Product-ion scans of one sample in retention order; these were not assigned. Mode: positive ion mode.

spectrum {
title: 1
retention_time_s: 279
mass/charge  rel. int.
150.1000  46
156.1000  30
194.0000  43
208.0000  100
}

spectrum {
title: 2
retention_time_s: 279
mass/charge  rel. int.
150.1000  28
156.1000  21
194.0000  42
208.0000  100
}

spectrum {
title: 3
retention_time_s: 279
mass/charge  rel. int.
150.1000  23
156.1000  22
194.0000  42
208.0000  100
}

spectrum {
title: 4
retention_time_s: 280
mass/charge  rel. int.
150.1000  16
156.1000  18
194.0000  27
208.0000  100
}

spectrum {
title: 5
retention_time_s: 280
mass/charge  rel. int.
150.1000  19
156.1000  11
194.0000  18
208.0000  100
}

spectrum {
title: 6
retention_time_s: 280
mass/charge  rel. int.
150.1000  16
156.1000  15
194.0000  27
208.0000  100
}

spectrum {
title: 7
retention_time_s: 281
mass/charge  rel. int.
150.1000  17
156.1000  21
194.0000  25
208.0000  100
}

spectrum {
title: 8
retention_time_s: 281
mass/charge  rel. int.
150.1000  11
156.1000  17
194.0000  26
208.0000  100
}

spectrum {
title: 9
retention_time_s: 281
mass/charge  rel. int.
150.1000  23
156.1000  30
194.0000  29
208.0000  100
}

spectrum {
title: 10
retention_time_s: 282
mass/charge  rel. int.
150.1000  30
156.1000  37
194.0000  21
208.0000  100
}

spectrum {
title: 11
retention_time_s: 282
mass/charge  rel. int.
150.1000  27
156.1000  54
194.0000  25
208.0000  100
}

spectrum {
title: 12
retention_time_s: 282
mass/charge  rel. int.
150.1000  24
156.1000  56
194.0000  23
208.0000  100
}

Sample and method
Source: Mus musculus
Mass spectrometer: Waters Xevo-TQ-S
Study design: Mice were dosed with TCDD at six dose levels every 4 days for 28 days to test whether dose-dependent disruption of propionyl-CoA metabolism produces toxic intermediates contributing to hepatotoxicity. Polar liver metabolites were profiled across the dose series, with vehicle-treated mice as controls.
Preparation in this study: Frozen liver (~25 mg) extracted with methanol:water:chloroform with 13C/15N amino acid internal standards; polar phase dried, reconstituted in tributylamine/acetic acid; ion-pair reversed-phase UPLC (HSS T3) on Xevo TQ-S.
Sample: treatment: TCDD; time: 28 days; dose: 0.3 microgram per kilogram; method: ion-pair reversed phase LC-MS/MS, Xevo TQ-S; material: Liver
Data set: Prj171 Mm TCDD RDDR-28D Male
